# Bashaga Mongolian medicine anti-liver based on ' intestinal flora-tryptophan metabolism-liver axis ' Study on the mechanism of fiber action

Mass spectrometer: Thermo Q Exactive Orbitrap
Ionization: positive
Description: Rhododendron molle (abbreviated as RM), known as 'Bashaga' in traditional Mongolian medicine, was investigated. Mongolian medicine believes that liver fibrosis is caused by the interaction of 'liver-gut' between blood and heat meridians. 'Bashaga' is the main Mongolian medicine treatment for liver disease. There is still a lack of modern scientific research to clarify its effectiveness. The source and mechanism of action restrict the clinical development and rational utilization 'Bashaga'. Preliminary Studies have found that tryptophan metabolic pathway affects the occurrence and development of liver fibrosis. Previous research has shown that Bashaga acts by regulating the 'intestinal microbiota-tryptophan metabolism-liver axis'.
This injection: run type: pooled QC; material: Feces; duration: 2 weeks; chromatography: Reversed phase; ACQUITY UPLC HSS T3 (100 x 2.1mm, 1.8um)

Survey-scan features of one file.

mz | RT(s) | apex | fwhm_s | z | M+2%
295.2271 | 673 | 3.4e5 | 11 | - | -
498.3277 | 673 | 3.4e5 | 71 | - | -
612.4314 | 673 | 3.3e5 | 26 | - | -
186.2220 | 673 | 3.3e5 | 21 | - | -
396.3474 | 675 | 1.8e6 | 9 | - | -
533.3849 | 675 | 1.6e6 | 9 | 2 | -
354.3368 | 675 | 1.0e6 | 6 | - | -
123.0794 | 675 | 9.1e5 | 11 | - | -
677.4985 | 675 | 8.7e5 | 11 | 1 | -
201.2356 | 675 | 7.1e5 | 43 | - | -
125.0906 | 675 | 5.8e5 | 21 | - | -
445.2776 | 675 | 4.5e5 | 32 | - | -
604.5278 | 675 | 4.0e5 | 9 | - | -
603.4606 | 675 | 3.5e5 | 23 | - | -
717.3958 | 675 | 3.0e5 | 49 | - | -
630.4417 | 675 | 2.5e5 | 19 | - | -
511.3724 | 677 | 1.5e6 | 6 | 1 | -
513.8498 | 677 | 1.4e6 | 6 | - | -
535.8627 | 677 | 9.0e5 | 9 | - | -
354.3004 | 677 | 5.9e5 | 9 | - | -
311.2581 | 677 | 2.8e5 | 28 | - | -
647.4850 | 679 | 2.2e6 | 9 | 1 | -
736.5203 | 679 | 2.1e6 | 9 | - | -
589.4464 | 679 | 4.5e5 | 19 | - | -
489.3571 | 679 | 3.3e5 | 13 | - | -
111.9848 | 679 | 1.9e5 | 15 | - | -
445.3679 | 681 | 2.2e6 | 26 | 1 | -
921.6116 | 681 | 1.8e6 | 6 | - | -
421.3679 | 681 | 1.8e6 | 9 | - | -
313.2526 | 681 | 1.6e6 | 6 | - | -
697.4494 | 681 | 1.5e6 | 9 | - | -
219.1744 | 681 | 1.3e6 | 11 | - | -
259.2057 | 681 | 1.2e6 | 6 | - | -
384.3473 | 681 | 9.3e5 | 17 | - | -
177.1639 | 681 | 8.5e5 | 9 | - | -
626.4829 | 681 | 8.4e5 | 6 | - | -
468.3856 | 681 | 7.3e5 | 9 | - | -
653.4222 | 681 | 6.7e5 | 6 | - | -
327.2681 | 681 | 6.1e5 | 6 | - | -
584.4222 | 681 | 5.5e5 | 28 | - | -
203.1798 | 681 | 4.6e5 | 9 | - | -
450.3751 | 681 | 4.1e5 | 11 | - | -
877.5858 | 683 | 1.9e6 | 6 | 1 | -
483.3818 | 683 | 1.7e6 | 6 | 1 | -
413.3416 | 683 | 1.6e6 | 13 | 1 | -
453.3340 | 683 | 9.1e5 | 13 | 1 | -
397.3475 | 683 | 5.3e5 | 11 | - | -
689.4950 | 683 | 4.7e5 | 32 | 1 | -
514.4832 | 683 | 3.9e5 | 11 | - | -
229.2723 | 683 | 3.6e5 | 86 | - | -
833.5596 | 685 | 2.0e6 | 6 | 1 | -
591.4601 | 685 | 1.8e6 | 9 | - | -
440.3263 | 685 | 1.5e6 | 13 | - | -
380.2096 | 685 | 1.4e6 | 15 | 1 | -
340.2848 | 685 | 1.4e6 | 6 | - | -
587.4103 | 685 | 6.4e5 | 13 | 1 | -
601.4784 | 685 | 5.3e5 | 24 | - | -
418.3438 | 685 | 4.9e5 | 13 | - | -
455.3139 | 685 | 4.9e5 | 19 | - | -
230.1402 | 685 | 4.6e5 | 109 | - | -
395.3313 | 685 | 3.6e5 | 11 | - | -
379.2996 | 685 | 3.6e5 | 11 | - | -
609.4493 | 685 | 3.0e5 | 30 | - | -
675.3198 | 685 | 2.0e5 | 26 | - | -
639.4590 | 685 | 1.7e5 | 11 | - | -
410.3119 | 685 | 1.5e5 | 19 | - | -
789.5335 | 688 | 2.4e6 | 6 | - | -
469.3296 | 688 | 1.6e6 | 9 | - | -
479.3500 | 688 | 1.4e6 | 9 | 1 | -
645.4121 | 688 | 1.3e6 | 15 | 1 | -
429.3365 | 688 | 1.1e6 | 13 | - | -
439.3575 | 688 | 8.2e5 | 11 | - | -
435.3238 | 688 | 6.0e5 | 11 | - | -
573.4131 | 688 | 4.5e5 | 38 | - | -
283.2634 | 688 | 4.5e5 | 11 | - | -
490.3892 | 688 | 4.0e5 | 11 | - | -
558.3849 | 688 | 3.0e5 | 24 | - | -
617.2780 | 688 | 2.3e5 | 32 | - | -
604.4993 | 688 | 2.3e5 | 15 | - | -
205.0863 | 688 | 2.2e5 | 21 | - | -
166.0978 | 688 | 2.2e5 | 28 | - | -
501.3553 | 688 | 2.1e5 | 28 | - | -
588.4699 | 688 | 2.1e5 | 34 | - | -
626.4471 | 688 | 2.0e5 | 28 | - | -
657.4323 | 688 | 1.7e5 | 15 | - | -
745.5072 | 690 | 1.8e6 | 6 | 1 | -
584.3587 | 690 | 9.1e5 | 9 | 1 | -
589.3140 | 690 | 8.5e5 | 9 | - | -
638.5351 | 690 | 3.8e5 | 19 | - | -
779.3665 | 690 | 1.7e5 | 21 | - | -
701.4808 | 692 | 1.8e6 | 6 | - | -
483.3446 | 692 | 1.4e6 | 9 | - | -
627.4598 | 692 | 1.2e6 | 39 | 1 | -
941.7052 | 692 | 9.2e5 | 47 | 1 | 24
593.4774 | 692 | 9.0e5 | 28 | 1 | -
457.3312 | 692 | 7.5e5 | 13 | - | -
463.3427 | 692 | 2.5e5 | 43 | - | -
578.4856 | 692 | 2.4e5 | 15 | - | -
200.2184 | 692 | 2.4e5 | 34 | - | -
291.2319 | 692 | 2.2e5 | 19 | - | -
155.9938 | 692 | 2.2e5 | 28 | - | -
200.1615 | 692 | 2.1e5 | 15 | - | -
409.3100 | 692 | 1.8e5 | 11 | - | -
498.3637 | 692 | 1.7e5 | 19 | - | -
447.3471 | 694 | 1.0e6 | 21 | - | -
657.4549 | 694 | 9.2e5 | 6 | - | -
455.3498 | 694 | 6.9e5 | 13 | - | -
415.3573 | 694 | 5.7e5 | 11 | - | -
412.2331 | 694 | 3.5e5 | 98 | - | -
636.5200 | 694 | 2.6e5 | 34 | - | -
761.5820 | 694 | 1.9e5 | 41 | - | -
358.2953 | 694 | 1.6e5 | 28 | - | -
284.2948 | 696 | 1.2e6 | 11 | - | -
201.2355 | 696 | 6.9e5 | 30 | - | -
451.3186 | 696 | 3.5e5 | 26 | - | -
301.1260 | 696 | 2.6e5 | 36 | - | -
620.4882 | 696 | 2.5e5 | 11 | - | -
670.3641 | 696 | 2.3e5 | 24 | - | -
577.3195 | 696 | 2.0e5 | 32 | - | -
663.3557 | 696 | 2.0e5 | 17 | - | -
210.1573 | 696 | 1.9e5 | 9 | - | -
200.2282 | 698 | 2.1e6 | 71 | - | -
564.4472 | 698 | 2.1e6 | 6 | - | -
569.4024 | 698 | 2.1e6 | 6 | - | -
520.4212 | 698 | 2.0e6 | 6 | - | -
476.3951 | 698 | 1.3e6 | 6 | - | -
130.1543 | 698 | 9.7e5 | 41 | - | -
281.2477 | 698 | 9.5e5 | 9 | - | -
441.3730 | 698 | 9.1e5 | 13 | - | -
130.1656 | 698 | 8.2e5 | 17 | - | -
309.2791 | 698 | 6.4e5 | 6 | - | -
261.2216 | 698 | 6.4e5 | 9 | - | -
112.5201 | 698 | 6.4e5 | 13 | - | -
297.2424 | 698 | 5.3e5 | 9 | - | -
354.1912 | 698 | 3.7e5 | 41 | - | -
263.2371 | 698 | 3.7e5 | 11 | - | -
498.2704 | 698 | 3.6e5 | 30 | - | -
573.3174 | 698 | 3.5e5 | 24 | - | -
440.2279 | 698 | 3.3e5 | 28 | - | -
499.3398 | 698 | 2.7e5 | 13 | - | -
360.8572 | 698 | 2.7e5 | 39 | - | -
775.4375 | 698 | 2.7e5 | 24 | - | -
528.4991 | 698 | 2.4e5 | 9 | - | -
417.3001 | 701 | 1.0e6 | 11 | 1 | -
482.3374 | 701 | 9.9e5 | 6 | - | -
439.3201 | 701 | 7.0e5 | 11 | - | -
165.0913 | 701 | 5.9e5 | 9 | - | -
577.4829 | 701 | 5.4e5 | 21 | - | -
936.7496 | 701 | 4.8e5 | 32 | 1 | 39
172.1526 | 701 | 1.7e5 | 13 | - | -
411.3623 | 703 | 1.4e6 | 9 | - | -
393.3517 | 703 | 3.9e5 | 11 | - | -
217.1954 | 703 | 3.6e5 | 19 | - | -
513.4191 | 703 | 2.4e5 | 37 | - | -
447.2567 | 703 | 2.1e5 | 11 | - | -
270.3307 | 703 | 2.0e5 | 13 | - | -
144.1385 | 703 | 1.9e5 | 32 | - | -
534.2965 | 703 | 1.9e5 | 19 | - | -
719.4467 | 703 | 1.8e5 | 13 | - | -
443.3523 | 705 | 8.3e5 | 24 | 1 | -
256.2636 | 705 | 5.1e5 | 11 | - | -
324.2018 | 705 | 3.5e5 | 73 | - | -
855.3725 | 705 | 3.0e5 | 15 | - | -
622.5038 | 705 | 2.3e5 | 17 | - | -
443.8079 | 705 | 1.8e5 | 11 | - | -
690.4039 | 705 | 1.6e5 | 13 | - | -
359.2029 | 705 | 1.5e5 | 30 | - | -
331.2066 | 707 | 1.8e5 | 24 | - | -
430.3405 | 707 | 1.7e5 | 21 | - | -
781.5282 | 707 | 1.7e5 | 17 | - | -
454.3417 | 709 | 1.7e6 | 11 | 1 | -
469.3291 | 709 | 1.4e6 | 11 | 1 | -
414.3478 | 709 | 5.9e5 | 15 | - | -
619.4919 | 709 | 3.6e5 | 11 | - | -
392.3847 | 709 | 2.4e5 | 11 | - | -
113.5189 | 709 | 1.7e5 | 15 | - | -
360.2278 | 709 | 1.7e5 | 15 | - | -
432.3599 | 711 | 2.0e6 | 9 | 1 | -
401.3419 | 711 | 1.6e6 | 17 | 1 | -
413.3417 | 711 | 1.1e6 | 11 | - | -
384.3474 | 711 | 5.3e5 | 11 | - | -
587.4667 | 711 | 4.7e5 | 45 | - | -
545.3237 | 711 | 4.5e5 | 6 | - | -
151.0756 | 711 | 2.8e5 | 9 | - | -
130.1676 | 711 | 2.8e5 | 21 | - | -
115.9645 | 711 | 2.4e5 | 24 | - | -
519.2766 | 711 | 2.1e5 | 11 | - | -
158.0967 | 711 | 1.9e5 | 32 | - | -
514.3224 | 711 | 1.7e5 | 28 | - | -
441.3317 | 711 | 1.7e5 | 13 | - | -
146.1541 | 711 | 1.4e5 | 30 | - | -
399.3259 | 713 | 1.1e6 | 9 | - | -
110.5222 | 713 | 9.2e5 | 9 | - | -
600.4161 | 713 | 7.2e5 | 11 | - | -
649.5011 | 713 | 3.7e5 | 9 | - | -
140.0820 | 713 | 3.4e5 | 11 | - | -
189.1641 | 713 | 3.2e5 | 13 | - | -
115.0507 | 713 | 2.7e5 | 13 | - | -
203.1799 | 713 | 2.7e5 | 11 | - | -
821.6015 | 713 | 2.1e5 | 26 | - | -
138.0664 | 713 | 1.5e5 | 28 | - | -
411.3262 | 715 | 1.2e6 | 9 | - | -
419.3519 | 715 | 9.3e5 | 11 | 1 | -
393.3518 | 715 | 6.5e5 | 6 | - | -
112.0510 | 715 | 4.6e5 | 24 | - | -
383.3312 | 715 | 4.6e5 | 11 | - | -
595.4332 | 715 | 2.4e5 | 41 | - | -
612.3227 | 715 | 2.1e5 | 24 | - | -
312.3263 | 718 | 1.1e6 | 6 | - | -
431.3523 | 718 | 6.4e5 | 15 | - | -
423.3238 | 718 | 5.7e5 | 9 | - | -
177.1639 | 718 | 2.3e5 | 17 | - | -
113.0714 | 718 | 1.7e5 | 9 | - | -
136.0872 | 718 | 1.5e5 | 34 | - | -
133.0332 | 722 | 4.5e5 | 45 | - | -
441.3731 | 722 | 4.2e5 | 9 | - | -
319.2632 | 722 | 2.8e5 | 9 | - | -
417.3364 | 722 | 2.4e5 | 13 | - | -
446.3719 | 722 | 1.7e5 | 11 | - | -
147.9838 | 722 | 1.6e5 | 22 | - | -
841.1109 | 722 | 1.4e5 | 19 | - | -
200.2453 | 724 | 1.5e6 | 36 | - | -
537.3810 | 724 | 7.5e5 | 9 | - | -
538.3886 | 724 | 6.7e5 | 7 | - | -
647.4855 | 724 | 5.3e5 | 30 | - | -
471.2995 | 724 | 3.7e5 | 49 | - | -
854.1333 | 724 | 3.5e5 | 15 | - | -
200.2559 | 724 | 3.0e5 | 19 | - | -
728.4057 | 724 | 2.9e5 | 17 | - | -
833.4786 | 724 | 2.8e5 | 49 | - | -
864.6253 | 724 | 2.5e5 | 47 | - | -
557.4456 | 724 | 2.4e5 | 43 | - | -
819.5938 | 724 | 2.4e5 | 17 | - | -
630.4058 | 724 | 2.4e5 | 19 | - | -
673.5271 | 724 | 2.1e5 | 13 | - | -
422.2749 | 724 | 2.0e5 | 41 | - | -
645.4123 | 726 | 1.2e6 | 11 | 1 | -
101.0351 | 726 | 3.4e5 | 21 | - | -
640.4578 | 726 | 3.3e5 | 15 | - | -
394.3164 | 726 | 2.9e5 | 24 | - | -
304.3002 | 726 | 2.7e5 | 11 | - | -
200.2071 | 726 | 1.9e5 | 15 | - | -
141.9587 | 726 | 1.6e5 | 28 | - | -
150.1027 | 726 | 1.5e5 | 11 | - | -
397.3470 | 728 | 5.7e5 | 15 | - | -
606.4258 | 728 | 2.7e5 | 22 | - | -
200.2677 | 728 | 2.1e5 | 47 | - | -
668.4890 | 728 | 2.0e5 | 13 | - | -
781.5274 | 728 | 2.0e5 | 17 | - | -
855.6215 | 728 | 1.9e5 | 26 | - | -
245.2307 | 728 | 1.6e5 | 11 | - | -
447.2870 | 731 | 1.9e6 | 6 | 1 | -
425.3050 | 731 | 1.5e6 | 9 | - | -
142.9914 | 733 | 3.6e5 | 43 | - | -
143.9590 | 733 | 2.5e5 | 9 | - | -
330.3002 | 733 | 2.2e5 | 38 | - | -
677.4799 | 733 | 2.1e5 | 17 | - | -
100.0140 | 733 | 2.1e5 | 19 | - | -
671.4847 | 733 | 1.8e5 | 13 | - | -
184.0177 | 733 | 1.4e5 | 47 | - | -
628.1950 | 735 | 1.8e6 | 6 | 1 | -
600.4153 | 735 | 9.6e5 | 9 | - | -
100.5105 | 735 | 7.2e5 | 64 | - | -
855.3697 | 735 | 5.7e5 | 11 | - | -
855.1202 | 735 | 5.5e5 | 21 | - | -
599.4095 | 735 | 5.1e5 | 36 | - | -
185.0077 | 735 | 4.9e5 | 41 | - | -
182.0225 | 735 | 3.9e5 | 22 | - | -
208.0210 | 735 | 3.5e5 | 21 | - | -
737.5017 | 735 | 3.3e5 | 28 | - | -
325.9374 | 735 | 3.1e5 | 13 | - | -
100.9571 | 735 | 3.0e5 | 19 | - | -
532.8550 | 735 | 2.9e5 | 40 | - | -
167.9864 | 735 | 2.5e5 | 13 | - | -
111.0167 | 735 | 2.4e5 | 32 | - | -
147.9312 | 735 | 2.1e5 | 11 | - | -
475.2865 | 735 | 2.1e5 | 15 | - | -
206.0207 | 735 | 1.8e5 | 24 | - | -
572.3642 | 735 | 1.8e5 | 60 | - | -
556.3124 | 735 | 1.8e5 | 21 | - | -
200.2130 | 735 | 1.8e5 | 43 | - | -
609.4482 | 735 | 1.7e5 | 19 | - | -
425.3780 | 737 | 1.9e6 | 9 | 1 | -
413.3415 | 737 | 1.1e6 | 9 | - | -
130.1552 | 737 | 7.2e5 | 19 | - | -
114.0170 | 737 | 5.5e5 | 68 | - | -
661.4062 | 737 | 2.9e5 | 21 | - | -
805.4839 | 737 | 2.9e5 | 32 | - | -
625.4797 | 737 | 2.6e5 | 43 | - | -
636.5189 | 737 | 2.3e5 | 13 | - | -
137.0251 | 737 | 2.3e5 | 24 | - | -
158.0967 | 737 | 1.9e5 | 11 | - | -
274.2376 | 737 | 1.9e5 | 19 | - | -
385.3465 | 739 | 1.9e6 | 11 | - | -
439.3182 | 739 | 1.6e6 | 15 | 1 | -
403.3573 | 739 | 1.2e6 | 9 | - | -
417.3364 | 739 | 1.1e6 | 9 | - | -
340.3573 | 739 | 3.0e5 | 9 | - | -
618.4782 | 739 | 2.9e5 | 21 | - | -
644.4577 | 739 | 2.9e5 | 15 | - | -
382.2436 | 739 | 2.5e5 | 34 | - | -
494.8119 | 739 | 2.3e5 | 45 | - | -
331.2675 | 739 | 1.9e5 | 28 | - | -
629.5018 | 739 | 1.8e5 | 24 | - | -
295.2633 | 741 | 2.5e6 | 9 | - | -
352.2847 | 741 | 2.4e6 | 11 | - | -
263.2371 | 741 | 1.4e6 | 9 | - | -
110.5222 | 741 | 8.2e5 | 28 | - | -
388.2458 | 741 | 6.2e5 | 6 | - | -
126.0665 | 741 | 2.9e5 | 47 | - | -
309.2421 | 741 | 2.4e5 | 11 | - | -
181.1225 | 741 | 2.0e5 | 21 | - | -
151.1119 | 741 | 2.0e5 | 11 | - | -
120.5276 | 741 | 1.8e5 | 60 | - | -
132.1021 | 741 | 1.7e5 | 24 | - | -
293.2475 | 743 | 1.1e6 | 28 | 1 | -
462.4631 | 743 | 9.5e5 | 32 | - | -
125.0839 | 743 | 5.0e5 | 15 | - | -
110.0717 | 743 | 4.4e5 | 11 | - | -
364.2329 | 743 | 3.9e5 | 56 | - | -
804.6038 | 743 | 2.8e5 | 23 | - | -
848.6294 | 743 | 2.2e5 | 15 | - | -
457.3496 | 746 | 2.1e5 | 19 | - | -
326.3418 | 748 | 2.2e6 | 8 | - | -
589.4829 | 748 | 2.0e6 | 15 | 1 | -
553.3900 | 748 | 1.8e6 | 8 | - | -
401.3417 | 748 | 1.6e6 | 11 | - | -
112.5201 | 748 | 1.1e6 | 64 | - | -
243.0025 | 748 | 1.1e6 | 38 | - | -
312.3263 | 748 | 1.0e6 | 11 | - | -
411.3261 | 748 | 1.0e6 | 8 | - | -
617.4753 | 748 | 8.1e5 | 28 | - | -
597.4488 | 748 | 7.8e5 | 17 | 1 | -
628.5509 | 748 | 7.4e5 | 8 | - | -
485.3600 | 748 | 7.0e5 | 13 | - | -
641.4757 | 748 | 6.6e5 | 38 | 1 | -
624.5188 | 748 | 3.1e5 | 13 | - | -
243.0841 | 748 | 3.0e5 | 23 | - | -
658.4731 | 748 | 3.0e5 | 23 | - | -
649.5017 | 748 | 2.7e5 | 6 | - | -
389.2484 | 748 | 2.6e5 | 25 | - | -
632.3620 | 748 | 2.5e5 | 11 | - | -
345.2041 | 748 | 2.2e5 | 23 | - | -
403.7476 | 748 | 2.1e5 | 11 | - | -
626.4472 | 748 | 2.1e5 | 21 | - | -
358.2954 | 748 | 2.0e5 | 21 | - | -
200.2273 | 750 | 2.4e6 | 11 | - | -
627.4607 | 750 | 1.7e6 | 23 | - | -
284.9110 | 750 | 1.6e6 | 21 | 3 | -
192.9446 | 750 | 1.3e6 | 53 | - | -
377.3202 | 750 | 1.3e6 | 8 | - | -
583.4149 | 750 | 1.2e6 | 21 | - | -
130.1542 | 750 | 1.2e6 | 32 | - | -
277.9221 | 750 | 1.1e6 | 51 | - | -
362.8997 | 750 | 9.5e5 | 51 | - | -
423.3254 | 750 | 8.7e5 | 6 | 1 | -
148.9935 | 750 | 8.5e5 | 32 | - | -
330.2639 | 750 | 7.4e5 | 28 | - | -
274.2742 | 750 | 6.2e5 | 45 | - | -
286.9064 | 750 | 5.6e5 | 23 | - | -
447.8773 | 750 | 5.5e5 | 47 | - | -
142.9838 | 750 | 5.2e5 | 13 | - | -
244.9979 | 750 | 5.0e5 | 28 | - | -
182.0180 | 750 | 4.9e5 | 34 | - | -
301.1258 | 750 | 4.7e5 | 17 | - | -
354.1911 | 750 | 4.4e5 | 23 | - | -
165.9910 | 750 | 4.3e5 | 62 | - | -
162.1126 | 750 | 4.2e5 | 17 | - | -
243.1205 | 750 | 4.1e5 | 71 | - | -
360.8573 | 750 | 3.9e5 | 32 | - | -
185.9891 | 750 | 3.8e5 | 21 | - | -
325.9375 | 750 | 3.8e5 | 15 | - | -
270.3004 | 750 | 3.7e5 | 64 | - | -
205.9692 | 750 | 3.5e5 | 19 | - | -
374.2250 | 750 | 3.0e5 | 25 | - | -
108.5181 | 750 | 3.0e5 | 8 | - | -
392.3847 | 750 | 3.0e5 | 15 | - | -
473.3089 | 750 | 3.0e5 | 28 | - | -
498.2702 | 750 | 2.9e5 | 25 | - | -
140.9853 | 750 | 2.9e5 | 19 | - | -
422.2749 | 750 | 2.9e5 | 28 | - | -
216.2325 | 750 | 2.7e5 | 40 | - | -
623.4646 | 750 | 2.6e5 | 19 | - | -
299.1467 | 750 | 2.3e5 | 28 | - | -
200.2219 | 752 | 5.6e5 | 36 | - | -
659.4853 | 752 | 4.7e5 | 19 | 1 | -
777.5756 | 752 | 2.8e5 | 32 | - | -
441.3733 | 752 | 2.8e5 | 11 | - | -
432.2666 | 752 | 2.7e5 | 17 | - | -
115.9646 | 752 | 2.1e5 | 15 | - | -
381.3150 | 754 | 3.2e5 | 8 | - | -
443.3522 | 756 | 7.7e5 | 17 | - | -
321.2790 | 756 | 7.2e5 | 11 | - | -
629.4181 | 756 | 4.5e5 | 15 | - | -
747.4416 | 756 | 4.0e5 | 45 | - | -
444.3559 | 756 | 3.8e5 | 13 | - | -
779.3663 | 756 | 3.1e5 | 21 | - | -
461.3627 | 756 | 2.6e5 | 11 | - | -
864.6250 | 756 | 2.4e5 | 19 | - | -
211.0104 | 756 | 2.2e5 | 45 | - | -
